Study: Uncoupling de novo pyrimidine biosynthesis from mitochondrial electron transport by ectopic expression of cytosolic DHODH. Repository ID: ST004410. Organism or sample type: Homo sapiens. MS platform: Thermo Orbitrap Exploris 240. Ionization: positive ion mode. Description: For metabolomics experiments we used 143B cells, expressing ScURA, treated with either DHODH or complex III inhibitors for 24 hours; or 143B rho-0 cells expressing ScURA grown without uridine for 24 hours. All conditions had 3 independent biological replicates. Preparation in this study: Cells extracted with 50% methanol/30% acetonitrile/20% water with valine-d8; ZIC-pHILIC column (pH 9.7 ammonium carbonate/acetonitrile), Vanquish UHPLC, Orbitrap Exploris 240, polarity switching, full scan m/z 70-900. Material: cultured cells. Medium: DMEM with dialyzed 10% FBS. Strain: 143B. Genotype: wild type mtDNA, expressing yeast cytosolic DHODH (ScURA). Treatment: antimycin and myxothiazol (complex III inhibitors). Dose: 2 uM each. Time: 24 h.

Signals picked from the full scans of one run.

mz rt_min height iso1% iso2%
100.076 0.48 3.0e6 - -
104.071 0.53 1.7e6 - -
104.071 0.56 1.8e6 - -
171.113 0.58 1.7e6 - -
104.071 0.66 1.8e6 - -
104.071 0.85 1.9e6 - -
104.071 0.98 2.1e6 - -
171.113 1.07 2.0e6 - -
549.281 1.09 6.8e6 28 6
265.082 1.09 2.6e6 14 -
535.265 1.09 2.2e6 33 10
492.324 1.09 1.3e6 37 -
674.463 1.10 3.7e6 40 13
521.250 1.10 2.5e6 35 6
618.400 1.10 1.5e6 40 9
552.197 1.10 1.3e6 44 20
488.203 1.12 3.8e8 28 8
456.177 1.12 6.0e7 24 9
391.284 1.12 4.3e7 26 4
439.151 1.12 1.2e7 22 8
704.523 1.12 1.9e6 42 -
122.051 1.12 1.4e6 - -
486.188 1.12 1.2e6 29 -
758.570 1.13 2.8e6 57 -
730.538 1.13 1.8e6 54 -
149.023 1.13 1.8e6 12 -
808.585 1.15 1.2e6 50 -
732.554 1.16 4.2e6 42 11
474.188 1.18 2.1e6 24 -
100.076 1.19 3.1e6 - -
504.199 1.19 2.2e6 32 12
279.159 1.24 1.5e6 - -
246.152 1.30 1.8e6 13 -
294.206 1.32 2.0e6 21 -
397.259 1.32 1.9e6 26 -
311.185 1.32 1.8e6 20 -
277.180 1.32 1.2e6 - -
387.180 1.33 3.5e7 23 3
404.207 1.33 3.3e7 23 4
414.285 1.33 5.4e6 22 3
267.123 1.33 2.8e6 - -
298.274 1.33 1.5e6 - -
285.133 1.33 1.3e6 15 -
282.279 1.33 1.2e6 22 -
296.258 1.35 3.2e6 20 -
341.196 1.35 2.8e6 20 -
280.264 1.35 2.5e6 20 -
496.340 1.38 3.4e6 - -
100.076 1.38 3.1e6 - -
522.356 1.38 3.0e6 - -
335.106 1.40 5.5e7 18 5
160.043 1.40 2.0e7 7 5
176.071 1.40 1.1e7 13 -
357.088 1.40 9.8e6 19 5
352.133 1.40 2.7e6 21 -
691.187 1.40 1.3e6 44 -
438.169 1.41 2.8e6 21 5
183.078 1.41 1.6e6 - -
373.062 1.41 1.3e6 20 -
244.191 1.43 6.4e6 13 2
158.154 1.43 3.2e6 12 -
207.159 1.43 1.6e6 - -
226.180 1.44 8.0e6 13 -
192.138 1.44 6.1e6 12 -
182.154 1.44 2.9e6 - -
163.133 1.46 1.5e6 - -
245.186 1.46 1.2e6 12 -
212.164 1.47 3.9e6 22 -
212.165 1.51 6.2e6 14 -
230.175 1.51 3.8e6 12 -
182.154 1.52 5.2e6 13 -
239.149 1.54 1.9e6 - -
176.074 1.54 1.8e6 - -
216.159 1.54 1.7e6 - -
239.139 1.55 5.0e6 12 -
354.145 1.55 4.1e6 21 -
198.149 1.55 3.6e6 - -
195.123 1.55 2.1e6 - -
456.126 1.55 1.5e6 - -
162.058 1.55 1.3e6 - -
229.155 1.55 1.2e6 - -
114.091 1.57 3.4e6 - -
307.115 1.57 1.2e6 - -
190.107 1.58 4.5e6 9 -
194.085 1.58 3.2e6 8 6
353.117 1.58 2.3e6 18 -
212.095 1.60 1.6e7 0 5
104.071 1.60 6.2e6 - -
171.113 1.60 5.7e6 9 -
234.077 1.60 2.9e6 8 5
213.098 1.60 1.2e6 12 -
220.118 1.66 5.7e7 10 1
242.100 1.66 6.5e6 9 -
305.125 1.66 4.9e6 14 1
115.095 1.68 1.9e6 3 2
114.091 1.69 2.6e7 0 -
104.071 1.71 6.2e6 - -
298.097 1.72 3.2e6 12 5
104.071 1.78 4.9e6 - -
104.071 1.83 4.3e6 - -
123.055 1.92 3.0e6 - -
220.118 1.97 4.2e6 - -
100.076 2.08 2.6e6 - -
100.076 2.11 2.4e6 - -
123.055 2.14 1.7e6 - -
100.076 2.21 2.7e6 - -
123.055 2.35 2.0e6 - -
100.076 2.47 3.6e6 - -
326.378 2.47 1.2e6 18 -
85.076 2.47 1.2e6 - -
123.055 2.49 4.5e7 7 -
298.097 2.49 3.2e7 12 5
304.300 2.49 2.3e7 22 2
332.331 2.49 1.1e7 23 3
239.139 2.49 8.4e6 11 -
355.064 2.49 6.6e6 19 -
354.145 2.49 5.2e6 21 -
515.170 2.49 3.6e6 27 -
306.181 2.49 2.8e6 16 -
229.155 2.49 2.7e6 - -
226.180 2.49 2.6e6 14 -
189.123 2.49 1.9e6 - -
215.139 2.49 1.7e6 11 -
233.150 2.49 1.6e6 - -
170.118 2.49 1.4e6 - -
202.180 2.49 1.3e6 12 -
203.139 2.49 1.2e6 - -
146.027 2.50 6.1e6 5 4
456.126 2.50 5.6e6 19 8
167.093 2.50 5.1e6 - -
118.086 2.50 3.5e6 8 -
271.075 2.50 3.3e6 10 6
219.134 2.50 1.3e6 - -
223.118 2.50 1.2e6 8 18
168.065 2.52 7.2e6 9 -
104.071 2.53 2.6e6 - -
100.076 2.57 2.9e6 - -
212.095 2.63 5.4e6 - -
221.121 2.63 3.1e6 - -
234.077 2.66 1.6e6 - -
104.071 2.77 2.9e6 - -
202.107 2.80 3.3e6 10 -
461.211 2.81 3.2e6 19 -
220.118 2.83 1.6e8 10 1
242.100 2.83 2.2e7 10 1
100.076 2.83 3.2e6 - -
184.097 2.83 1.3e6 10 -
166.086 2.89 1.9e6 - -
305.124 2.91 1.5e7 15 1
104.071 2.95 2.6e6 - -
171.113 2.95 1.9e6 - -
104.071 3.02 2.6e6 - -
100.076 3.08 2.9e6 - -
375.099 3.08 1.4e6 - -
104.071 3.11 2.7e6 - -
353.117 3.12 5.2e6 17 4
166.086 3.16 9.3e6 9 -
104.071 3.22 2.9e6 - -
194.085 3.22 1.2e6 - -
100.076 3.25 2.7e6 - -
166.086 3.28 1.4e7 9 -
120.081 3.33 3.1e6 - -
104.071 3.37 3.0e6 - -
194.085 3.40 2.1e6 - -
234.077 3.47 3.2e6 8 5
212.095 3.48 1.6e7 - -
166.088 3.48 3.4e6 - -
194.085 3.48 2.6e6 - -
210.050 3.48 1.3e6 13 -
120.081 3.50 2.3e7 - -
100.076 3.50 3.1e6 - -
149.060 3.50 1.2e6 11 -
120.081 3.53 2.5e7 9 -
166.086 3.56 1.7e8 10 -
120.081 3.58 2.5e7 9 -
149.060 3.58 1.3e6 - -
194.085 3.59 2.7e6 8 -
104.071 3.68 3.4e6 - -
132.102 3.70 1.4e7 - -
100.076 3.70 2.9e6 - -
194.085 3.70 2.0e6 - -
86.096 3.73 2.7e6 - -
132.102 3.78 2.3e7 - -
86.096 3.78 4.1e6 - -
104.071 3.78 3.2e6 - -
219.098 3.78 1.8e6 - -
100.076 3.81 2.7e6 - -
86.096 3.86 6.1e6 - -
194.085 3.87 1.7e6 - -
132.102 3.89 4.3e7 6 -
130.050 3.90 1.6e6 - -
86.096 3.95 1.6e7 4 -
104.071 3.98 2.9e6 - -
86.096 4.03 1.7e7 - -
132.102 4.07 1.3e8 7 -
86.097 4.07 2.2e7 - -
219.098 4.10 3.4e6 8 -
241.079 4.10 2.4e6 9 -
132.102 4.13 1.4e8 0 -
86.096 4.13 2.5e7 0 -
